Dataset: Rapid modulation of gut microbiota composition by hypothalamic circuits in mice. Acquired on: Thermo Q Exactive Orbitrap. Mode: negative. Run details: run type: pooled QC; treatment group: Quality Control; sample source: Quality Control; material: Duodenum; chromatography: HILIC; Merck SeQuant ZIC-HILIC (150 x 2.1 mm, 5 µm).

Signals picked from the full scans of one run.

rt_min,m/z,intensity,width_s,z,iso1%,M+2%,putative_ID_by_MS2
3.90,91.0044,7.6e7,13,-,-,-,
4.06,91.0044,7.9e7,33,-,-,-,
4.06,512.2687,2.1e7,20,1,28,2,C26H42NO7S-
4.06,80.9753,6.5e5,19,-,-,-,
4.22,68.9958,9.5e5,55,-,-,-,
4.28,89.0250,4.3e6,36,-,-,-,
4.28,117.0206,9.8e5,20,-,-,-,
4.33,147.0311,2.9e6,55,-,-,-,
4.33,91.0019,2.4e6,13,-,-,-,
4.33,91.0065,2.2e6,13,1,2,-,
4.33,92.0076,1.7e6,29,-,-,-,
4.33,217.0833,1.7e6,16,1,7,-,
4.33,91.0010,1.5e6,13,-,-,-,
4.33,182.9832,9.5e5,23,-,-,-,
4.33,259.0931,9.0e5,16,1,11,-,
4.33,80.9752,8.8e5,36,-,-,-,
4.33,182.9959,8.3e5,13,-,-,-,
4.33,182.9807,6.3e5,29,-,-,-,
4.39,312.0947,5.5e6,16,1,11,1,
4.39,302.0658,2.3e6,13,1,9,30,
4.39,86.0001,1.4e6,29,-,-,-,
4.39,329.0850,9.2e5,13,1,8,-,
4.39,135.9721,7.5e5,36,-,-,-,
4.39,134.0484,6.8e5,16,1,8,-,
4.44,254.9816,2.9e6,19,1,6,4,
4.44,117.0207,9.5e5,19,-,-,-,
4.50,174.0417,4.4e6,16,1,5,-,
4.50,180.9823,2.4e6,16,1,3,-,
4.50,279.9953,8.0e5,16,1,6,6,
4.55,135.0326,6.6e7,16,1,6,4,
4.55,171.0090,2.7e6,16,1,6,28,
4.55,181.0377,1.8e6,13,1,6,4,
4.55,136.0295,9.1e5,16,1,5,-,
4.55,273.0200,6.4e5,52,1,7,-,
4.60,91.0044,7.9e7,36,-,-,-,
4.60,61.9883,4.0e6,16,-,-,-,
4.60,245.9842,7.9e5,49,-,-,-,
4.71,212.0418,1.1e6,29,1,5,-,
4.71,149.0465,7.7e5,36,1,6,-,
4.77,105.0204,8.6e5,19,1,4,-,
4.82,61.9883,5.6e6,29,-,-,-,
4.82,187.0732,4.4e6,20,1,8,-,
4.87,226.9970,7.5e6,23,1,5,-,
4.87,185.0230,4.9e6,29,1,5,32,
4.87,254.0154,2.4e6,29,1,6,2,
4.87,132.8691,9.5e5,23,-,-,-,
4.87,80.9752,9.5e5,72,-,-,-,
4.87,133.0155,6.2e5,55,-,-,-,
4.93,61.9883,6.0e6,16,-,-,-,
4.93,135.9721,7.5e5,33,-,-,-,
4.98,195.0517,2.3e6,33,1,6,1,
4.98,86.0001,1.4e6,43,-,-,-,
5.04,91.0044,8.0e7,30,-,-,-,
5.04,173.0101,1.0e7,20,1,6,1,
5.04,279.0388,9.0e6,16,1,9,31,
5.04,306.0579,5.9e6,16,1,8,2,
5.04,129.0206,2.2e6,23,1,5,-,
5.09,289.0676,7.6e6,16,1,10,1,
5.09,243.0622,4.9e6,16,1,9,1,
5.09,214.0224,1.0e6,16,1,5,-,
5.09,758.3576,1.0e6,16,1,47,18,
5.09,395.0959,6.8e5,13,-,-,-,
5.15,151.0273,4.0e7,16,1,5,1,
5.20,666.3187,2.1e6,16,1,33,10,
5.20,92.0077,1.9e6,69,-,-,-,
5.26,132.9930,8.5e5,140,-,-,-,
5.26,173.0576,7.7e5,16,1,6,-,
5.31,68.9958,8.8e5,39,-,-,-,
5.47,92.0076,1.9e6,19,-,-,-,
5.58,514.2850,8.1e7,33,1,30,3,
5.74,91.0043,9.6e7,49,-,-,-,
5.74,132.8691,9.1e5,32,-,-,-,
5.74,500.2685,7.7e5,16,1,29,-,
5.85,512.2693,4.3e7,20,1,29,-,C26H42NO7S-
5.85,132.9931,7.4e5,140,1,4,-,
5.96,510.2528,8.7e5,16,1,25,-,
6.02,487.2368,1.9e6,10,-,-,-,
6.02,162.8403,8.5e5,16,-,-,-,
6.02,160.8431,8.2e5,20,-,-,-,
6.07,133.0156,1.8e7,20,1,4,1,
6.07,226.9970,4.3e6,16,1,6,-,
6.07,61.9883,3.7e6,16,-,-,-,
6.07,254.0155,3.4e6,16,1,7,2,
6.07,105.0205,1.2e6,20,1,3,-,
6.07,126.9372,1.0e6,39,-,-,-,
6.13,203.0681,2.1e6,13,1,8,-,
6.13,266.0628,8.8e5,10,-,-,-,
6.13,239.0443,6.6e5,10,-,-,-,
6.13,134.8662,6.6e5,59,-,-,-,
6.18,91.0044,1.0e8,46,1,2,-,
6.18,128.0367,1.7e6,49,-,-,-,
6.18,247.0935,7.4e5,16,-,-,-,
6.24,209.0673,1.6e6,16,1,9,-,
6.29,91.0016,7.8e5,75,-,-,-,
6.40,514.2850,8.0e7,23,1,29,3,
6.51,189.0049,1.5e6,10,-,-,-,
6.62,766.5425,1.6e6,13,1,44,12,
6.73,91.0044,1.2e8,33,1,0,-,
6.73,742.5402,9.2e5,26,1,43,12,
6.78,514.2850,1.7e8,16,1,30,3,
